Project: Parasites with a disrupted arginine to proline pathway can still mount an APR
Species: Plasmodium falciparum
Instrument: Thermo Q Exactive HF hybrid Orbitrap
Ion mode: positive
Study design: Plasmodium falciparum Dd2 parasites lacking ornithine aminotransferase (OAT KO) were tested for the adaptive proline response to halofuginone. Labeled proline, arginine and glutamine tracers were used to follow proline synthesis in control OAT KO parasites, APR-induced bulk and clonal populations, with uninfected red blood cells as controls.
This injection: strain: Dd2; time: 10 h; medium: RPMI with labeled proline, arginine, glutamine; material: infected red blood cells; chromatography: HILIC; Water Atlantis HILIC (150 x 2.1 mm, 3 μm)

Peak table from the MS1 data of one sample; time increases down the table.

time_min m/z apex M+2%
6.39 141.000 6.9e5 -
6.39 124.087 2.2e6 -
6.39 130.159 2.2e6 -
6.39 278.211 8.7e5 -
6.40 102.128 6.1e5 -
6.40 101.071 4.2e5 -
6.40 265.089 1.6e6 -
6.41 100.075 3.2e6 -
6.41 216.085 1.0e6 -
6.42 158.027 1.8e6 -
6.42 152.070 8.3e5 -
6.42 141.000 6.4e5 -
6.43 171.084 1.1e6 -
6.44 100.075 3.1e6 -
6.44 130.159 1.8e6 -
6.44 144.982 1.5e6 -
6.44 265.089 1.3e6 -
6.44 172.133 4.4e5 -
6.44 482.323 4.0e5 -
6.44 165.113 1.0e6 -
6.44 158.027 1.8e6 -
6.44 141.000 5.9e5 -
6.45 124.087 2.4e6 -
6.45 144.982 1.4e6 -
6.45 172.133 4.6e5 -
6.46 130.159 1.8e6 -
6.46 74.096 8.0e5 -
6.46 101.071 5.1e5 -
6.46 252.195 4.2e5 -
6.46 100.075 3.2e6 -
6.46 194.115 6.4e5 -
6.47 130.159 1.6e6 -
6.48 195.088 7.6e5 -
6.48 101.071 4.8e5 -
6.49 143.118 1.0e6 -
6.49 158.027 1.8e6 -
6.49 141.000 6.2e5 -
6.50 195.036 8.9e5 -
6.51 100.075 3.1e6 -
6.51 197.173 4.6e5 -
6.51 158.027 1.4e6 -
6.51 248.200 1.1e6 -
6.53 172.133 5.7e5 -
6.54 156.138 4.3e5 -
6.54 141.000 6.0e5 -
6.55 158.027 1.8e6 -
6.55 195.036 3.6e6 -
6.55 172.133 5.1e5 -
6.55 124.087 4.0e6 -
6.55 165.113 1.3e6 -
6.55 195.087 6.7e5 -
6.56 187.225 1.7e6 -
6.56 143.118 1.2e6 -
6.56 102.128 7.0e5 -
6.56 156.138 5.0e5 -
6.57 124.087 3.8e6 -
6.58 118.065 6.6e5 -
6.58 144.982 1.1e6 -
6.58 156.138 5.0e5 -
6.58 171.149 4.3e5 -
6.59 100.075 3.1e6 -
6.59 130.159 1.1e6 -
6.60 216.085 9.2e5 -
6.60 141.000 5.9e5 -
6.61 100.075 3.0e6 -
6.61 264.195 1.0e6 -
6.61 171.149 4.2e5 -
6.61 101.071 1.0e6 -
6.61 100.112 8.8e5 -
6.61 172.133 4.6e5 -
6.62 124.087 4.0e6 -
6.62 187.225 1.5e6 -
6.62 74.096 9.6e5 -
6.63 124.087 3.7e6 -
6.63 172.133 4.2e5 -
6.64 793.591 7.8e5 -
6.64 790.573 7.1e5 -
6.64 114.066 1.7e6 -
6.64 199.188 5.6e5 -
6.65 184.073 7.6e5 -
6.65 118.065 5.3e5 -
6.65 780.588 6.5e5 12
6.65 100.075 2.5e6 -
6.65 792.588 1.4e6 -
6.65 165.113 7.7e5 -
6.66 764.556 8.4e5 -
6.66 144.982 5.7e5 -
6.66 794.603 3.0e6 -
6.67 100.075 2.3e6 -
6.68 196.169 2.4e6 -
6.68 778.572 8.7e5 -
6.68 796.619 2.2e6 -
6.68 796.583 1.4e6 -
6.68 752.556 1.2e6 -
6.69 86.950 1.0e6 -
6.69 140.143 1.2e6 -
6.69 770.604 1.5e6 -
6.69 753.560 5.7e5 -
6.70 772.619 2.0e6 -
6.70 86.950 1.8e6 -
6.70 758.603 1.5e6 -
6.70 86.951 1.0e6 -
6.70 87.062 9.2e5 -
6.70 750.540 5.2e5 -
6.70 195.640 5.0e5 -
6.70 87.063 5.0e5 -
6.70 738.541 4.7e5 -
6.70 794.568 4.4e5 -
6.70 87.399 5.9e5 -
6.71 158.027 1.3e6 -
6.71 216.085 6.7e5 -
6.71 87.622 6.1e5 -
6.71 140.143 1.4e6 -
6.71 756.588 4.3e5 -
6.72 198.185 3.4e6 -
6.72 102.128 8.0e5 -
6.72 189.074 1.4e6 -
6.72 87.623 1.1e6 -
6.72 754.572 5.9e5 -
6.72 798.598 4.9e5 -
6.72 87.398 2.0e6 -
6.72 118.065 5.7e5 -
6.72 87.734 5.3e5 -
6.73 87.622 1.1e6 -
6.73 740.557 1.3e6 -
6.73 87.510 1.1e6 -
6.73 87.174 9.6e5 -
6.73 87.511 6.9e5 -
6.73 87.175 6.0e5 -
6.73 196.648 5.8e5 -
6.73 87.286 4.5e5 -
6.73 196.650 4.2e5 -
6.74 87.398 2.2e6 -
6.74 158.027 1.4e6 -
6.74 87.399 1.3e6 -
6.75 774.634 1.1e6 14
6.75 84.508 1.5e6 -
6.76 772.582 3.3e6 -
6.76 763.591 2.0e6 -
6.76 728.557 1.4e6 -
6.77 716.557 1.9e6 -
6.77 84.284 2.7e6 -
6.77 84.619 1.9e6 -
6.77 726.542 5.7e5 -
6.77 761.617 5.1e5 -
6.78 100.075 2.1e6 -
6.78 84.395 1.9e6 -
6.79 184.073 3.9e6 -
6.79 84.285 2.8e6 -
6.79 84.619 2.2e6 -
6.79 84.396 1.7e6 -
6.79 84.620 1.3e6 -
6.79 190.143 1.3e6 -
6.79 189.640 1.2e6 -
6.79 189.643 8.8e5 -
6.79 190.146 8.2e5 -
6.79 714.542 7.2e5 -
6.79 190.394 5.6e5 -
6.79 84.731 5.2e5 -
6.79 190.397 4.5e5 -
6.79 759.601 4.1e5 -
6.79 189.893 4.0e5 -
6.79 757.554 3.0e6 -
6.79 84.731 7.6e5 -
6.79 189.891 5.7e5 -
6.79 770.566 5.3e5 -
6.80 196.169 1.7e6 -
6.80 719.576 6.4e5 -
6.80 84.508 3.3e6 -
6.80 84.508 1.7e6 -
6.81 764.605 1.7e6 -
6.81 704.557 7.3e5 -
6.81 748.583 2.7e6 14
6.81 744.552 1.5e6 -
6.81 690.541 8.6e5 12
6.83 414.357 2.4e6 -
6.83 81.617 2.3e6 -
6.83 424.341 2.8e6 -
6.83 81.617 2.3e6 -
6.83 81.618 1.5e6 -
6.83 718.573 1.3e6 -
6.83 730.536 1.0e6 -
6.83 81.729 1.0e6 -
6.83 101.071 7.3e5 -
6.83 81.729 7.2e5 -
6.83 183.640 6.4e5 -
6.83 183.643 4.6e5 -
6.84 754.534 4.6e5 -
6.84 198.185 3.4e6 -
6.84 196.169 2.3e6 -
6.84 720.552 2.8e6 11
6.85 158.027 1.7e6 -
6.85 216.085 1.1e6 -
6.86 101.071 9.9e5 -
6.86 166.086 8.3e5 -
6.87 258.169 8.6e5 -
6.87 371.326 4.2e5 -
6.88 728.518 5.8e5 -
6.88 130.159 5.0e5 -
6.88 198.185 3.8e6 -
